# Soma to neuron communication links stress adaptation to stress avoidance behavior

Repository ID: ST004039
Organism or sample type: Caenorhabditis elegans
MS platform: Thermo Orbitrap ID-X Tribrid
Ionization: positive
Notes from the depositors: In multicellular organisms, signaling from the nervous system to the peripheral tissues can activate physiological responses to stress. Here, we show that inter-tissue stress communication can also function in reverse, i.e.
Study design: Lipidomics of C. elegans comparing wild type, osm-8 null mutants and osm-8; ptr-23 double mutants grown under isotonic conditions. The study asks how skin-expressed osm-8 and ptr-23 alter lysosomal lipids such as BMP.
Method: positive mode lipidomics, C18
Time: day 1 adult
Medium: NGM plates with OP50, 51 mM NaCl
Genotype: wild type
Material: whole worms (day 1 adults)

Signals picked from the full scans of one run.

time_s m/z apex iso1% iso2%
39 298.0968 2.1e6 13 -
39 283.1751 1.8e6 - -
39 344.2279 1.3e6 - -
39 432.2803 1.3e6 - -
39 388.2541 1.3e6 - -
39 308.1340 8.2e5 - -
39 284.1606 7.8e5 - -
39 476.3063 7.8e5 - -
39 300.2018 7.6e5 - -
39 327.2014 7.1e5 - -
39 291.1075 6.1e5 - -
39 564.3593 4.7e5 - -
39 650.3963 3.7e5 62 -
39 648.3802 3.4e5 - -
39 446.2385 3.0e5 - -
39 257.1972 3.0e5 - -
39 584.3567 2.9e5 - -
39 652.4110 2.5e5 - -
40 460.2542 1.6e6 27 -
40 416.2278 1.3e6 - -
40 399.1550 9.2e5 - -
40 520.3327 7.2e5 - -
40 608.3854 4.1e5 - -
40 328.2330 2.2e5 - -
40 284.0990 1.9e5 - -
40 532.3474 1.8e5 - -
40 562.3587 1.7e5 - -
40 377.1458 1.7e5 - -
42 616.3845 1.4e6 - -
42 267.2430 1.3e6 - -
42 305.1571 1.2e6 - -
42 349.1832 6.8e5 - -
42 261.1308 6.2e5 - -
42 271.2380 5.5e5 - -
42 599.3690 5.4e5 - -
42 477.3800 5.1e5 - -
42 350.1808 5.0e5 - -
42 255.2067 4.8e5 - -
42 393.2094 4.7e5 - -
42 477.3094 4.6e5 - -
42 283.2380 3.8e5 - -
42 262.2376 3.8e5 - -
42 558.3423 3.3e5 - -
42 254.2226 2.8e5 - -
42 415.1934 2.2e5 - -
42 477.2932 2.2e5 - -
42 527.3118 2.1e5 - -
43 518.3112 1.8e6 31 -
43 513.2958 1.5e6 32 -
43 321.1310 1.0e6 - -
43 541.3273 8.0e5 42 -
43 277.1047 6.7e5 - -
43 314.1962 5.2e5 - -
43 519.1964 4.4e5 - -
43 253.2275 3.2e5 - -
43 435.3328 2.6e5 - -
43 258.1699 2.2e5 - -
45 305.1360 2.0e6 8 -
45 272.1967 1.5e6 13 -
45 266.1474 1.5e6 - -
45 514.3161 1.2e6 34 -
45 280.1631 1.0e6 - -
45 252.1317 8.5e5 - -
45 328.2118 3.8e5 - -
45 382.2203 2.3e5 - -
45 482.2360 2.1e5 - -
45 343.1298 2.0e5 - -
45 269.2587 1.8e5 - -
46 289.1621 1.8e6 - -
46 354.1676 1.4e6 - -
46 314.2327 1.0e6 - -
46 313.0894 8.8e5 - -
46 329.0633 8.7e5 - -
46 317.2098 8.4e5 - -
46 585.3746 7.5e5 30 -
46 272.2584 7.3e5 - -
46 300.2169 6.8e5 - -
46 267.1802 5.3e5 - -
46 285.2537 4.3e5 - -
46 258.2427 4.2e5 - -
46 265.1958 3.7e5 - -
46 268.2117 3.3e5 - -
46 251.1258 2.4e5 - -
46 281.2223 2.1e5 - -
46 251.2117 1.9e5 - -
46 287.2328 1.7e5 - -
46 293.1909 1.6e5 - -
48 362.7590 1.8e6 39 -
48 260.2220 1.2e6 - -
48 529.3846 8.8e5 - -
48 427.1860 7.6e5 - -
48 308.1340 7.4e5 - -
48 278.1856 7.4e5 - -
48 270.2426 7.3e5 - -
48 724.5107 7.1e5 46 -
48 602.3688 6.5e5 41 -
48 386.2902 5.6e5 - -
48 291.1073 5.3e5 - -
48 267.1565 4.6e5 - -
48 284.2583 4.0e5 - -
48 269.2224 3.6e5 - -
48 259.2016 2.7e5 - -
48 604.4068 2.5e5 - -
48 504.2804 2.3e5 - -
48 300.2282 2.3e5 - -
48 257.1858 2.2e5 - -
48 271.2016 2.2e5 - -
48 253.1910 1.8e5 - -
48 295.2379 1.8e5 - -
48 299.2693 1.8e5 - -
48 280.2383 1.6e5 - -
48 590.3907 1.6e5 - -
49 258.2063 1.1e6 - -
49 629.4009 1.0e6 33 -
49 643.4164 1.0e6 41 -
49 393.2496 9.0e5 - -
49 362.2536 7.0e5 - -
49 503.3202 6.2e5 - -
49 630.3748 5.8e5 57 -
49 273.1670 5.7e5 - -
49 256.2270 5.4e5 - -
49 385.1766 3.9e5 - -
49 290.2325 3.6e5 - -
49 372.2744 3.2e5 - -
49 274.2376 2.8e5 - -
49 274.1650 2.7e5 - -
49 300.1805 2.7e5 - -
49 284.2220 2.1e5 - -
49 330.1910 2.1e5 - -
49 285.2172 2.0e5 - -
49 268.1906 1.7e5 - -
51 251.1853 1.5e6 - -
51 399.1550 8.5e5 29 -
51 302.2325 5.2e5 - -
51 475.2726 5.0e5 - -
51 297.1417 4.5e5 - -
51 286.2376 4.3e5 - -
51 254.2114 3.8e5 - -
51 363.1948 3.4e5 - -
51 274.2012 2.6e5 - -
51 289.1410 2.4e5 - -
52 743.4322 6.3e5 57 -
52 347.2481 4.7e5 - -
52 256.2088 3.6e5 - -
52 256.1906 3.6e5 - -
52 456.7930 3.2e5 - -
52 289.2485 3.2e5 - -
52 661.3483 3.2e5 - -
52 288.2169 3.1e5 - -
52 372.2198 2.9e5 - -
52 266.2114 2.6e5 - -
52 407.2870 2.3e5 - -
52 297.1695 2.2e5 - -
52 257.1747 2.1e5 - -
52 270.2790 1.9e5 - -
52 812.5635 1.8e5 - -
54 253.1797 6.1e5 - -
54 328.2481 5.4e5 - -
54 264.1957 4.0e5 - -
54 583.2802 3.6e5 - -
54 271.1903 3.5e5 - -
54 361.2638 3.4e5 - -
54 293.2111 2.6e5 - -
54 318.2638 2.2e5 - -
54 298.2376 2.1e5 - -
54 409.2806 2.0e5 - -
54 327.1796 1.6e5 - -
55 330.2274 1.7e6 - -
55 511.4104 1.5e6 30 -
55 272.2219 7.8e5 15 -
55 316.2384 6.8e5 - -
55 316.2481 5.4e5 - -
55 250.1801 3.2e5 - -
55 499.3739 3.0e5 - -
55 362.1807 2.7e5 - -
55 295.1903 2.7e5 - -
55 730.4427 2.5e5 - -
55 313.2008 1.9e5 - -
55 276.1593 1.9e5 - -
55 348.2379 1.6e5 - -
55 270.1700 1.6e5 - -
57 288.2532 7.5e5 - -
57 434.7798 7.0e5 48 -
57 598.3737 4.0e5 - -
57 868.5527 2.7e5 - -
57 327.2165 2.6e5 - -
57 279.1954 2.6e5 - -
57 285.2060 2.1e5 - -
57 352.1966 2.1e5 - -
57 272.1491 1.7e5 - -
57 332.1704 1.6e5 - -
58 605.2859 6.3e5 - -
58 621.3721 5.8e5 28 -
58 262.2013 4.2e5 - -
58 515.3954 3.9e5 - -
58 300.2532 3.5e5 - -
58 634.2946 3.2e5 - -
58 299.1853 2.9e5 - -
58 359.2064 2.3e5 - -
58 311.2216 2.1e5 - -
